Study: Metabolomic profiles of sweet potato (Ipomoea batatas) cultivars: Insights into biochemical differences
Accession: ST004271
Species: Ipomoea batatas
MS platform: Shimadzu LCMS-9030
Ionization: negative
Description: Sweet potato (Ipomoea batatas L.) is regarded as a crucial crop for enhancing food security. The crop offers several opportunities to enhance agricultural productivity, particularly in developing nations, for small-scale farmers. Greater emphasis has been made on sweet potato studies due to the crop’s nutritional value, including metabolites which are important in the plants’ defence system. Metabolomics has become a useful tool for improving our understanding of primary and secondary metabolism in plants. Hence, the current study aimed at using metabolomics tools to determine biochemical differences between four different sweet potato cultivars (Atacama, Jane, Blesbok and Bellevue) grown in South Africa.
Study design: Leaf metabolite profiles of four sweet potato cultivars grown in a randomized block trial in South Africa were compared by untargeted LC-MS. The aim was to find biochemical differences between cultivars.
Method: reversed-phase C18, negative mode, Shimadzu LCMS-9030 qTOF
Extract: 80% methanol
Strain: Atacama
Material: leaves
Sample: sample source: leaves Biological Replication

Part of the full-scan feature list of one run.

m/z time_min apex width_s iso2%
720.214 6.27 1.4e3 1 -
718.091 6.27 1.3e3 1 -
714.800 6.27 1.2e3 2 -
713.784 6.27 1.2e3 3 -
713.856 6.27 1.1e3 2 -
723.795 6.28 2.3e3 2 -
725.538 6.28 1.5e3 1 -
855.341 6.28 1.1e3 12 -
712.224 6.28 1.0e3 3 -
722.434 6.28 3.0e3 2 -
539.254 6.28 1.1e3 7 -
718.182 6.28 9.8e2 2 -
675.246 6.29 1.5e3 3 -
713.213 6.29 1.4e3 4 -
753.220 6.29 3.2e3 5 36
724.250 6.29 3.1e3 1 -
714.437 6.29 1.5e3 3 -
764.250 6.29 1.1e3 12 -
816.291 6.29 1.1e3 8 -
711.896 6.29 1.3e3 3 -
718.255 6.29 1.3e3 5 -
451.284 6.29 1.2e3 9 -
715.285 6.29 1.2e3 2 -
779.284 6.29 1.2e3 10 -
703.228 6.30 4.3e3 5 33
527.254 6.30 3.1e3 6 -
777.287 6.30 2.8e3 12 -
842.328 6.30 1.3e3 12 -
675.536 6.30 1.1e3 2 -
706.233 6.30 9.9e2 3 -
825.331 6.31 4.2e3 11 -
711.262 6.31 1.2e3 3 -
839.346 6.31 1.1e3 11 -
687.338 6.31 1.3e3 5 -
847.313 6.31 1.2e3 12 -
776.288 6.31 2.5e3 12 -
723.542 6.32 1.1e3 4 -
547.270 6.32 1.0e3 4 -
675.512 6.32 1.1e3 1 -
776.344 6.32 1.4e3 11 -
758.284 6.32 1.3e3 12 -
857.342 6.33 3.0e3 12 -
716.091 6.33 9.9e2 2 -
823.291 6.33 9.8e2 9 -
722.304 6.33 2.2e3 3 -
780.329 6.33 2.1e3 11 -
791.303 6.33 1.1e3 11 -
723.322 6.34 3.4e3 5 -
826.334 6.34 1.6e3 11 -
528.258 6.34 1.0e3 6 -
675.281 6.34 2.1e3 3 -
721.855 6.34 2.0e3 4 -
713.893 6.34 1.4e3 2 -
721.138 6.34 1.1e3 2 -
711.726 6.34 1.1e3 2 -
867.426 6.34 1.0e3 3 -
841.325 6.34 3.1e3 11 -
675.223 6.34 2.4e3 1 -
722.559 6.34 1.7e3 4 -
771.291 6.34 1.4e3 6 -
713.486 6.34 1.1e3 1 -
722.906 6.35 1.2e3 2 -
770.287 6.35 1.2e3 7 -
715.893 6.35 1.0e3 1 -
721.283 6.35 2.4e3 2 -
955.532 6.35 1.2e3 6 -
722.433 6.35 2.3e3 3 -
477.298 6.35 2.2e3 23 -
445.260 6.35 1.4e3 4 -
397.053 6.35 1.3e3 2 -
724.522 6.35 9.8e2 3 -
721.866 6.36 2.2e3 3 -
714.248 6.36 1.3e3 18 -
579.865 6.37 2.3e3 2 -
723.510 6.37 1.0e3 6 -
715.139 6.37 1.7e3 1 -
721.175 6.37 1.2e3 3 -
503.243 6.38 2.8e3 8 -
576.170 6.38 1.4e3 2 -
575.552 6.38 1.1e3 2 -
661.155 6.38 1.0e3 4 -
579.212 6.39 2.8e3 1 -
574.625 6.39 1.8e3 2 -
447.275 6.39 1.4e3 2 -
576.208 6.39 1.3e3 2 -
583.168 6.39 1.0e3 4 -
582.167 6.39 1.5e3 8 -
581.446 6.39 1.5e3 9 -
574.479 6.39 1.3e3 2 -
576.155 6.39 1.3e3 3 -
663.152 6.39 1.2e3 4 -
723.470 6.39 9.8e2 2 -
627.213 6.39 2.5e3 5 -
722.011 6.39 1.8e3 3 -
574.661 6.39 1.4e3 1 -
574.746 6.39 1.4e3 2 -
580.512 6.40 2.3e3 10 -
576.882 6.40 1.8e3 2 -
572.687 6.40 1.4e3 3 -
580.634 6.40 9.8e2 4 -
